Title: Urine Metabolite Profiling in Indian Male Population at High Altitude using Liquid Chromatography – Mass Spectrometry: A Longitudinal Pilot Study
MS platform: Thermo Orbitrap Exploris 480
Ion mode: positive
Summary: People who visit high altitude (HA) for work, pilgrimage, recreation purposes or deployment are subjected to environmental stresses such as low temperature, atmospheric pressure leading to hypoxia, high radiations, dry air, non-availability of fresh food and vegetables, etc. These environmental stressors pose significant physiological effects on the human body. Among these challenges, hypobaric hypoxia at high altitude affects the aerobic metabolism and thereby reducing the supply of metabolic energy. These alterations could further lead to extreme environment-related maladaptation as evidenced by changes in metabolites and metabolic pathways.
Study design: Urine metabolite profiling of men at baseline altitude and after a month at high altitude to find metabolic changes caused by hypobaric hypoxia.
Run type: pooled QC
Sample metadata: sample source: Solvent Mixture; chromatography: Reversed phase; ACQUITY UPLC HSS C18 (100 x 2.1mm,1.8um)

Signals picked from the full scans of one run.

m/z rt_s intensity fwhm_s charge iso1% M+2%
101.006 106 2.4e6 7 - - -
119.016 107 1.5e7 5 1 6 5
270.156 108 7.3e6 6 1 14 -
265.085 108 6.3e6 13 - - -
167.074 108 2.3e6 7 - - -
262.176 108 2.3e6 8 - - -
157.097 109 1.8e7 6 1 9 22
433.230 109 1.5e7 7 1 21 -
330.177 109 9.5e6 8 1 24 -
255.074 109 8.6e6 8 1 11 -
237.087 109 8.6e6 7 1 10 -
175.087 109 8.2e6 3 - - -
136.039 109 7.4e6 7 - - -
455.212 109 7.3e6 6 1 19 -
171.113 109 5.8e6 8 - - -
129.102 109 5.5e6 8 1 11 -
115.087 109 4.8e6 17 - - -
152.057 109 3.3e6 5 - - -
284.099 109 3.0e6 6 - - -
218.116 109 2.9e6 7 - - -
160.108 109 2.7e6 5 - - -
139.087 109 2.6e6 9 - - -
563.267 109 2.4e6 6 - - -
157.061 110 5.3e6 10 - - -
184.097 110 4.7e6 6 - - -
270.091 110 2.3e6 5 - - -
212.103 111 1.6e7 8 1 9 -
162.022 111 1.0e7 3 - - -
127.039 111 1.0e7 4 - - -
154.063 111 4.4e6 6 - - -
157.076 111 3.9e6 5 - - -
546.171 111 3.7e6 5 - - -
541.167 111 3.1e6 6 - - -
226.371 111 3.1e6 24 - - -
269.088 111 3.0e6 6 - - -
300.108 111 2.8e6 22 - - -
127.050 111 2.3e6 13 - - -
175.087 112 1.9e7 5 1 13 -
440.149 112 9.8e6 5 - - -
254.088 112 7.5e6 5 - - -
158.060 112 6.1e6 7 - - -
137.046 112 4.9e6 11 - - -
549.116 112 3.6e6 5 - - -
222.079 113 1.1e7 3 - - -
520.142 113 8.9e6 6 1 23 -
171.088 113 6.7e6 6 - - -
493.193 113 5.2e6 5 1 21 -
199.083 113 4.9e6 6 - - -
160.133 113 4.6e6 8 - - -
112.039 113 4.3e6 7 - - -
178.053 113 4.0e6 9 - - -
258.020 113 2.8e6 7 - - -
273.108 114 1.5e7 9 1 12 -
242.046 114 9.7e6 6 1 7 -
211.108 114 8.0e6 49 - - -
264.090 114 7.9e6 9 1 11 -
138.091 114 5.8e6 6 - - -
230.114 114 5.8e6 8 - - -
229.146 114 4.3e6 14 - - -
224.128 114 3.9e6 6 - - -
121.065 114 3.3e6 6 - - -
226.373 114 2.7e6 17 - - -
473.224 114 2.5e6 6 - - -
255.098 115 8.7e6 9 1 12 -
301.139 115 6.8e6 6 - - -
259.075 115 4.4e6 6 - - -
148.039 115 3.8e6 6 - - -
306.109 115 3.5e6 6 - - -
155.082 115 2.6e6 6 - - -
295.090 115 2.4e6 8 - - -
322.039 116 5.2e6 8 - - -
162.058 116 4.2e6 6 - - -
295.122 116 3.9e6 7 - - -
348.129 116 3.4e6 5 - - -
145.032 116 3.2e6 6 - - -
438.191 116 2.4e6 7 - - -
205.053 117 1.1e7 11 1 8 -
230.152 117 9.8e6 9 - - -
521.129 117 6.4e6 5 1 16 18
338.013 117 2.4e6 9 - - -
174.149 118 1.0e7 3 - - -
154.050 118 8.6e6 8 - - -
355.063 118 2.5e6 11 - - -
348.140 118 2.3e6 16 - - -
375.115 119 1.9e7 9 1 15 -
180.066 119 1.1e7 24 - - -
229.160 119 9.1e6 7 - - -
140.071 119 3.3e6 9 - - -
200.091 119 2.9e6 5 - - -
122.027 119 2.4e6 15 - - -
315.178 120 8.2e6 12 1 15 -
488.173 120 2.5e6 5 - - -
180.088 121 1.4e7 5 1 8 -
176.092 121 4.6e6 7 - - -
171.113 121 3.1e6 6 - - -
227.139 121 2.8e6 7 - - -
215.103 122 1.9e7 9 1 11 -
105.033 122 7.9e6 50 - - -
128.071 122 6.0e6 8 - - -
173.092 122 5.5e6 9 - - -
